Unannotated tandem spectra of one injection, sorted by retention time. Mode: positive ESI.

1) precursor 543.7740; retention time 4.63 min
strong (>30%): 337.2495 462.2612 463.2678 534.1933
medium (5-30%): 148.0075 150.0038 185.1322 338.2522 480.2753 484.2486 492.2346 500.2092 501.2338 516.1813 523.2789 536.2344 540.2859 541.2753

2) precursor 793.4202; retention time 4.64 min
strong (>30%): 462.2651 480.2744 498.2854 516.2965 538.2798
medium (5-30%): 337.2503 463.2671 464.2676 481.2784 482.2895 499.2892 500.2851 517.3029 518.3017 520.2617 533.3253 539.2831
weak (<5%): 560.2526

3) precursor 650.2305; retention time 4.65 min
strong (>30%): 554.2444
medium (5-30%): 555.2465 556.2419 572.2509
weak (<5%): 462.2723

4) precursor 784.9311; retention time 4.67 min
strong (>30%): 462.2663 480.2746 498.2857 538.2772 539.2842
medium (5-30%): 337.2553 463.2664 464.2698 481.2796 499.2939 516.2997 517.2941 518.3001 540.2844
weak (<5%): 482.2798 520.2718

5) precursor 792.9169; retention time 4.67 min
strong (>30%): 462.2641 463.2625 480.2762 498.2855 516.2973 538.2785
medium (5-30%): 337.2493 464.2673 481.2827 482.2743 499.2905 500.2952 517.2980 533.3205 539.2847 540.2732 560.2639
weak (<5%): 520.2617

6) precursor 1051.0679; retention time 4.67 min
strong (>30%): 462.2664 480.2727 498.2897 516.2969 533.3221 538.2786 539.2834 1031.5950 1032.6042
medium (5-30%): 463.2667 481.2838 499.2897 517.2953 518.3034 534.3287 1033.5933 1034.6022 1035.5573

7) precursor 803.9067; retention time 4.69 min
strong (>30%): 462.2645 463.2693 480.2767 498.2871 516.2962 538.2781
medium (5-30%): 337.2501 464.2699 481.2832 499.2882 517.3086 520.2542 533.3333 539.2822 540.2863 554.2469 560.2606 795.3773

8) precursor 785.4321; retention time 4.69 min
strong (>30%): 462.2660 480.2767 498.2854 538.2785
medium (5-30%): 337.2513 463.2651 464.2756 481.2790 482.2758 499.2893 516.2999 517.3067 520.2607 539.2817 540.2787
weak (<5%): 536.2687

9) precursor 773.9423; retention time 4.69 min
strong (>30%): 462.2661 480.2752 498.2865 516.2975
medium (5-30%): 337.2487 463.2674 464.2728 481.2799 482.2744 499.2857 500.2884 517.3035 518.2957 538.2754 539.2809
weak (<5%): 338.2569

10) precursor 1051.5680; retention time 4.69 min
strong (>30%): 462.2664 480.2759 498.2852 516.2956 538.2786 539.2836 1031.5929 1032.6001
medium (5-30%): 463.2711 482.2761 499.2898 500.2896 517.3001 518.3021 533.3248 534.3300 540.2791 1033.6021

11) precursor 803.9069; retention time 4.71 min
strong (>30%): 462.2653 463.2681 480.2753 498.2850 516.2996 538.2770
medium (5-30%): 337.2481 464.2633 481.2769 499.2867 517.2963 518.2941 520.2664 533.3231 539.2808 540.2770 554.2449 560.2639

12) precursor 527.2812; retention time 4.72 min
strong (>30%): 337.2511 462.2667 520.2679
medium (5-30%): 126.0243 150.0013 227.1428 338.2534 339.2641 395.2622 413.2641 463.2704 464.2781 465.2908 480.2825 484.2479 502.2577 518.2292 522.2690

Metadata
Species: Mus musculus
Acquired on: maXis 4G
Study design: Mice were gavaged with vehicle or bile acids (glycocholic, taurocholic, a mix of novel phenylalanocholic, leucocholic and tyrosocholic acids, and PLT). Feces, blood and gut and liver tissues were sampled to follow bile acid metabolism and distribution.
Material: duodenum
Treatment: PLT bile acid gavage
Extract: methanol-water (7:3)
Dataset: Bile acids gavage experiment
